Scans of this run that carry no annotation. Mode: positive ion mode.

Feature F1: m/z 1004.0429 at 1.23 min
# high [over 30%]
943.9860; 945.0121
# mid [10 to 30%]
872.0563; 771.7361; 836.1235; 910.0776; 933.1035; 943.4309; 821.5922; 835.1051; 861.6726; 945.9819; 867.0208

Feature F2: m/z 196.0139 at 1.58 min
# high [over 30%]
156.9625; 174.9720; 74.1092; 122.9520
# mid [10 to 30%]
153.0222; 138.9574; 134.9383; 148.0167; 110.0086; 139.9454; 171.0149; 175.0018; 157.9609; 140.9171

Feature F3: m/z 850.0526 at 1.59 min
# high [over 30%]
807.9984; 809.0006
# mid [10 to 30%]
623.7863; 674.6768; 217.1196; 559.1428; 809.9952; 831.9788; 810.6183
# low [up to 10%]
841.7206; 710.8987

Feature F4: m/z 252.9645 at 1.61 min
# high [over 30%]
216.9389; 198.9290; 202.9560; 234.9477; 144.9024; 145.0629; 155.9437; 191.9658; 195.9099; 221.9262; 236.9312
# mid [10 to 30%]
178.9176; 187.9008; 121.0307

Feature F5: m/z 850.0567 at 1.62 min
# high [over 30%]
808.0012
# mid [10 to 30%]
808.9741; 531.3990; 186.8926; 646.7301; 809.0299; 296.1053; 670.7172; 810.0175; 618.9786; 107.9661; 807.8890; 754.6359; 812.8976

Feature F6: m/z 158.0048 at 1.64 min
# high [over 30%]
133.9800; 116.9751; 142.9949; 115.9688
# mid [10 to 30%]
117.9457; 124.9729; 106.9633; 97.9562; 125.9582; 144.0770; 88.9523; 116.9320; 134.9417; 50.0254

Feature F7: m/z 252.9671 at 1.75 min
# high [over 30%]
234.9471; 198.9284; 217.9356; 216.9424; 113.9213; 97.9897; 212.8967; 102.9689; 167.0275; 194.9082; 218.9387; 201.9563; 120.9540; 148.9504

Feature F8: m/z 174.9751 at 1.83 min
# high [over 30%]
138.9511; 174.9731; 122.9499; 156.9641
# mid [10 to 30%]
120.9508; 116.9343; 97.9622; 140.9598; 150.9637; 158.9810; 127.9430; 158.9713; 157.9672; 168.9650

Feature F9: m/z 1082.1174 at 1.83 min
# high [over 30%]
144.0806; 161.1055
# mid [10 to 30%]
74.0733; 162.1103; 299.1650; 157.0842; 145.0874; 982.5247; 146.1534; 943.9874; 922.0230
# low [up to 10%]
181.9682

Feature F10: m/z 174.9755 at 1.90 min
# high [over 30%]
138.9511; 156.9636; 174.9745; 158.9706; 122.9486; 140.9582; 146.9691; 157.9668; 140.0114
# mid [10 to 30%]
134.9433; 139.9549; 108.9611; 136.9782; 119.9515

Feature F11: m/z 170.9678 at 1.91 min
# high [over 30%]
116.9328; 157.0817; 90.9153; 100.9553; 110.9773; 117.9307; 123.0822; 116.9773; 134.9417
# mid [10 to 30%]
152.9509; 98.9713; 118.9270; 160.9062

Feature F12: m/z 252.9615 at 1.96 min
# high [over 30%]
216.9417; 198.9316; 116.9320; 158.9856; 234.9530; 217.9307; 102.9669; 199.9279; 98.0054
# mid [10 to 30%]
146.9701; 208.0947; 127.8506; 176.9185; 218.9301

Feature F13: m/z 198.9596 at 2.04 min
# high [over 30%]
156.9620; 174.9767; 138.9600; 166.9530; 136.0898; 140.9715
# mid [10 to 30%]
53.9861; 176.9821; 159.9759; 153.0247; 120.9650; 152.9484; 158.9757; 116.9292

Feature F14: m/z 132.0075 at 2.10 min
# high [over 30%]
97.9583

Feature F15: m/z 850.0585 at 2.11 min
# high [over 30%]
807.9987; 808.9936
# mid [10 to 30%]
638.2150; 810.0096; 806.8490; 750.7867; 761.0798; 850.0565; 500.8012; 632.9764; 214.9082; 785.5982
# low [up to 10%]
743.6542; 761.9696

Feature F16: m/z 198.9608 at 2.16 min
# high [over 30%]
138.9501; 156.9606; 122.9498; 174.9720; 158.9682; 175.9960; 106.9923; 112.9887; 115.9592
# mid [10 to 30%]
116.9321; 191.0817; 116.9742; 120.9520; 139.0053

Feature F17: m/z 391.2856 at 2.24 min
# high [over 30%]
149.0261; 282.8622; 169.0554; 237.0659; 150.0289; 309.1331; 349.8734
# mid [10 to 30%]
216.8703; 259.1207; 314.8563; 325.1705; 348.3710; 389.2808; 265.9249

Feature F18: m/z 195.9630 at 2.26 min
# high [over 30%]
138.9537; 156.9633; 174.9752; 116.9338
# mid [10 to 30%]
134.9452; 138.9184; 120.9519; 139.9360; 140.9549; 186.9280; 140.9147; 168.0657
# low [up to 10%]
84.9439

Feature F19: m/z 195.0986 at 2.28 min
# high [over 30%]
174.9738; 120.9556; 156.9607; 172.9228; 136.9223; 130.9568; 170.9603; 138.9466; 116.9364
# mid [10 to 30%]
162.9094; 115.0031; 176.9318
# low [up to 10%]
76.1101

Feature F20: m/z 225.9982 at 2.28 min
# high [over 30%]
99.9698; 120.9516; 104.9618; 118.9682; 117.9393; 160.9693; 128.9647; 126.9725; 92.0594; 182.9790; 148.9469; 156.9760; 138.9682; 178.9043

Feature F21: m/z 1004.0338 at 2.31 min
# high [over 30%]
943.9955
# mid [10 to 30%]
944.9997; 501.8437; 86.9088; 768.1182; 906.6996; 410.6861; 709.6944; 805.6561; 973.6290; 735.6428; 935.0797; 673.9272; 949.5594

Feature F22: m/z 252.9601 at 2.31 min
# high [over 30%]
198.9300; 216.9356; 234.9547
# mid [10 to 30%]
215.9012; 223.9379; 176.9927; 183.9170; 210.0054; 199.9314; 228.9394; 217.9298; 248.9041; 94.9965; 234.8708

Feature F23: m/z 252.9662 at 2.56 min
# high [over 30%]
198.9326; 216.9450; 218.9333
# mid [10 to 30%]
136.9269; 188.9197; 198.9721; 158.9128; 217.9267; 183.9089; 200.9263; 144.0483; 194.9110; 186.9389; 234.9522

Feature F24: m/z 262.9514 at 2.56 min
# high [over 30%]
198.9318; 232.9713; 147.9634; 146.9676
# mid [10 to 30%]
192.9570; 186.9171; 136.9176; 196.9419; 216.9416; 234.9521; 199.0002; 218.9641; 208.9252; 178.9389

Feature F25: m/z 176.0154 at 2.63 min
# high [over 30%]
138.9510; 156.9626; 139.9541; 136.9758; 140.9615
# mid [10 to 30%]
125.0018; 140.9077; 116.9342; 120.9433; 157.9721; 122.9498; 128.9579; 142.9539; 89.9538

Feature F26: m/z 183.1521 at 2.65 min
# high [over 30%]
138.9653; 126.9684; 117.0698; 125.9739; 97.9562; 123.9471; 124.9707; 106.9603; 136.0318; 100.9313; 116.9643; 166.9581; 116.9364; 136.9479

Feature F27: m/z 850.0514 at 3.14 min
# high [over 30%]
808.0029; 807.9599; 812.0018
# mid [10 to 30%]
726.6396; 700.6887; 808.0569; 371.1125; 808.9364; 850.0511; 648.6958; 713.6238; 809.0063; 338.2414; 623.0559

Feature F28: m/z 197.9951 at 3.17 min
# high [over 30%]
156.9624; 140.9561; 158.9732; 138.9542; 121.9565; 168.9210
# mid [10 to 30%]
116.9313; 174.9852; 129.0235; 176.9822; 120.9502; 74.9753; 122.9498; 74.9546

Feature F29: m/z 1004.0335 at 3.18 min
# high [over 30%]
943.9873; 944.0649; 757.1316; 846.2482; 802.5806; 720.7715
# mid [10 to 30%]
239.0775; 961.6991; 945.0453; 84.9165; 765.5504; 922.0469; 944.9812; 893.9085

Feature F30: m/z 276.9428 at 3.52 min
# high [over 30%]
216.9407; 234.9534; 195.8987; 146.9218; 198.9391; 121.0810; 222.9472; 217.9326; 154.0827; 210.1208; 221.0996; 221.9202; 159.0961; 202.9559

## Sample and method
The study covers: Acropora, Porites
MS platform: maXis
Setting: Flint island
Method: maXis qTOF positive mode
Extract: 70% methanol
Transect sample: D
Material: coral or algae tissue disc
Dataset: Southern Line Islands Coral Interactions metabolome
